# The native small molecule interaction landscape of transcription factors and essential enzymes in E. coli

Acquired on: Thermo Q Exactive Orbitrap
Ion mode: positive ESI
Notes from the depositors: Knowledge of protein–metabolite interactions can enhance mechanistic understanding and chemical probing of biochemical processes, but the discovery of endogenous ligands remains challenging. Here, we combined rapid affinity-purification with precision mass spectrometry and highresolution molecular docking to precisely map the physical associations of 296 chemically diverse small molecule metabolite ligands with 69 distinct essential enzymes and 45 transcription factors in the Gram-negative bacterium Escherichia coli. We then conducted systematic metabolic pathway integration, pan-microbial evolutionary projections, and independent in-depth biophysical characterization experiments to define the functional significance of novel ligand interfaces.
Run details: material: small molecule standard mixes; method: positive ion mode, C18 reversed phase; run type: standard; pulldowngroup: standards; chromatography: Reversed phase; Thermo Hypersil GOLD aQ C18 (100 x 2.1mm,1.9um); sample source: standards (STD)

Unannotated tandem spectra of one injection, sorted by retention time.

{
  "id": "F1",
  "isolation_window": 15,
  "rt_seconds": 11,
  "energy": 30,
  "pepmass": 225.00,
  "m_z": [224.9272,224.1278,223.9295,222.9586,222.9318,222.1122,220.8844,219.8749,218.8683,214.9428,210.9207,209.8924,208.8832,206.9166,198.9276,196.9326,192.9619,192.9107,186.9485,180.8877,165.0544,141.0003,132.9587,102.9486,95.0496,93.0704,90.9482,84.9602,72.9377,67.9355,55.9352,51.9408],
  "height": [100,6,3,2,5,3,9,3,4,3,5,3,5,3,3,21,2,5,3,2,2,3,2,2,4,3,4,8,6,3,3,7]
}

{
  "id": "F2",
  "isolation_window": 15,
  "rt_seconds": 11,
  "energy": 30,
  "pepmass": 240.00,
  "m_z": [236.8776,227.8946,226.8934,225.8978,224.9268,224.8980,218.8680,215.9012,208.8828,207.8874,206.8876,198.8985,197.8904,196.9321,180.8878,90.9481,72.9377,55.9351],
  "height": [10,2,100,8,9,12,2,9,27,2,4,4,7,2,14,3,4,3]
}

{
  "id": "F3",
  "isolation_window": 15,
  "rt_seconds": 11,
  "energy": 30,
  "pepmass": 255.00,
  "m_z": [254.8872,253.8805,252.9222,248.8788,246.8844,244.8884,244.8599,236.8782,235.8700,228.8947,227.8945,226.8941,225.8851,224.9271,224.8985,220.9217,220.8849,219.8733,218.8685,217.9017,215.9017,213.8855,209.8904,208.8832,206.8877,202.9117,197.8909,196.9323,180.8879,132.9585,90.9481,72.9378,59.9310,57.9355,55.9352,51.9408],
  "height": [26,100,24,22,23,34,35,40,24,20,61,81,18,83,42,19,40,22,67,26,65,19,36,67,22,29,41,27,45,21,36,57,23,39,53,72]
}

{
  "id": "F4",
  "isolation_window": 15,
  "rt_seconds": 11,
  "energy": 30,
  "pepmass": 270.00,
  "m_z": [267.8956,265.8752,264.9137,264.8728,263.8747,262.8767,255.8887,254.8882,253.8797,252.8926,248.8784,246.8606,244.8879,244.8604,236.8780,227.8950,226.8936,225.8962,224.9270,224.8984,220.8823,219.8753,218.8682,215.9014,213.8856,209.8893,208.8829,207.8872,206.8881,201.8647,197.8906,180.8881,90.9483,72.9379,55.9352,51.9408],
  "height": [4,3,4,26,3,3,3,35,11,3,3,3,3,3,17,7,100,7,6,9,3,11,12,9,4,4,41,3,3,4,12,18,4,7,10,9]
}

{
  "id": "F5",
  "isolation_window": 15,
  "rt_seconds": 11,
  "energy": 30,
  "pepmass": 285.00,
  "m_z": [284.8918,283.8870,283.2635,282.8830,276.8744,274.9100,272.8559,267.8966,265.8751,264.8726,254.8879,253.8808,248.8784,236.8777,235.8704,226.8935,226.8728,225.8837,224.9270,224.8987,220.8824,219.8746,218.8686,215.9014,213.8860,209.8905,208.8824,201.8654,198.8976,197.8905,180.8871,90.9483,72.9377,67.9355,55.9351,51.9408],
  "height": [7,5,9,63,8,22,7,14,6,59,34,20,8,26,10,100,7,9,11,12,10,24,21,9,10,13,49,7,6,21,19,7,16,5,16,19]
}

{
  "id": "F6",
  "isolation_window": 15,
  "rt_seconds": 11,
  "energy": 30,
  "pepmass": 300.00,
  "m_z": [295.8914,284.8917,282.8828,280.8882,276.8759,274.9089,272.8558,267.8962,264.8727,258.8633,254.8884,253.8809,248.8793,246.8605,236.8776,226.8935,225.8874,224.9271,224.8986,220.8832,219.8755,218.8680,215.9017,213.8858,209.8898,208.8829,197.8915,180.8880,132.9588,96.9379,90.9481,72.9378,67.9356,57.9355,55.9352,51.9407],
  "height": [22,11,59,6,15,8,10,7,54,13,37,9,6,6,27,100,13,15,12,10,19,30,14,12,7,55,11,17,10,6,11,14,7,8,13,29]
}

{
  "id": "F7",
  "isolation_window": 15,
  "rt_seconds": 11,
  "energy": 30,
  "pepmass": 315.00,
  "m_z": [314.8557,314.8184,313.8495,312.8214,308.9019,308.8078,306.8128,304.8187,302.8176,301.8111,300.8220,298.8233,297.8152,287.8318,282.8836,276.8749,264.8735,254.8879,236.8776,226.8935,224.9281,224.8980,218.8677,215.9014,209.8908,208.8830,196.9568,180.8878,132.9589,93.0370,91.0582,90.9481,77.0423,72.9378,55.9352,51.9408],
  "height": [18,57,9,9,14,66,12,8,31,17,10,30,8,37,14,10,14,42,26,100,9,16,14,9,9,50,11,17,9,20,13,9,12,13,8,27]
}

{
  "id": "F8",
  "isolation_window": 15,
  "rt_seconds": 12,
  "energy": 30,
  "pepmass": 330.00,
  "m_z": [329.3227,326.8166,325.8141,314.8673,314.8180,312.8720,308.8570,308.8064,304.8820,297.8152,296.8559,286.8726,282.8835,281.8216,270.8778,268.8610,264.8728,258.8803,254.8885,236.8783,226.8933,224.9271,208.8828,196.9566,196.9327,178.9455,168.9608,152.9663,150.9510,134.9560,98.9847,93.0370,91.0577,77.0423,72.9377,51.9407],
  "height": [12,9,8,100,10,13,26,16,9,26,32,34,31,12,9,12,32,10,18,14,48,26,22,28,14,22,9,16,25,19,10,24,9,10,13,19]
}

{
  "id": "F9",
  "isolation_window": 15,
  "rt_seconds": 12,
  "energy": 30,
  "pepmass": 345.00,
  "m_z": [343.3403,336.8016,330.9118,330.3251,329.3230,326.8171,325.8091,314.8658,313.8119,312.9020,309.8146,308.8077,298.8201,297.8156,281.8206,264.8723,254.8886,226.8932,224.9277,136.0618,105.0732,97.1016,95.0162,93.0370,91.0579,83.0861,79.0215,77.0423,75.0267,73.0475,72.9378,61.0111,59.0319,57.0706,55.9352,51.9408],
  "height": [11,18,14,28,100,12,18,11,8,12,9,11,9,39,15,8,9,23,10,10,26,10,9,100,84,9,22,77,28,17,9,21,14,8,11,25]
}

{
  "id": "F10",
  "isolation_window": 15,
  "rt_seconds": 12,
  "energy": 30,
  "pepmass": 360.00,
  "m_z": [359.8177,355.8205,354.8116,352.8477,337.8047,336.8024,335.8068,334.8063,333.8160,330.8134,326.8161,318.7917,314.8686,314.8172,313.8112,309.8140,308.8076,302.8181,301.8115,298.8225,297.8173,289.8323,287.8318,285.8134,254.8871,226.8933,219.8759,215.9011,213.8857,208.8832,197.8906,180.8877,72.9379,57.9355,55.9352,51.9408],
  "height": [10,10,20,32,17,100,11,19,13,13,25,28,17,25,12,12,35,19,12,15,16,10,41,20,18,37,15,25,11,14,22,18,11,11,14,29]
}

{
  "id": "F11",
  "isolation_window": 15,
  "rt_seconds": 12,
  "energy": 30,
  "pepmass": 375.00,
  "m_z": [370.8575,368.8911,367.8212,363.7893,355.8723,354.8127,352.8467,342.8608,336.8025,334.8382,331.8711,326.8181,318.7932,314.8670,314.8194,313.8604,308.8577,308.8082,297.8156,296.8576,287.8312,282.8826,280.8135,264.8731,254.8888,226.8935,224.9265,224.8983,219.8748,208.8825,180.8885,91.0578,72.9378,57.9354,55.9352,51.9408],
  "height": [19,17,12,18,21,18,100,14,69,13,14,18,23,66,18,21,18,24,25,32,15,24,13,17,17,57,16,15,12,29,13,21,13,15,17,34]
}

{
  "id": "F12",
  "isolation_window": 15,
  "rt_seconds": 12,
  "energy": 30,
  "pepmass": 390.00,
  "m_z": [388.8875,388.8156,384.8262,383.8130,374.8351,373.8255,352.8482,348.8045,337.8065,336.8030,326.8190,325.8123,318.7914,314.8665,308.8080,298.8196,297.8156,287.8321,282.8849,264.8730,258.9013,236.8783,226.8935,224.8984,219.8753,208.8827,167.0342,150.0269,149.0231,90.9481,72.9376,71.0863,57.9355,57.0705,55.9352,51.9407],
  "height": [7,7,7,7,6,6,8,10,7,22,10,6,7,15,13,7,12,9,7,9,10,8,33,7,7,14,20,9,100,6,11,23,6,13,9,25]
}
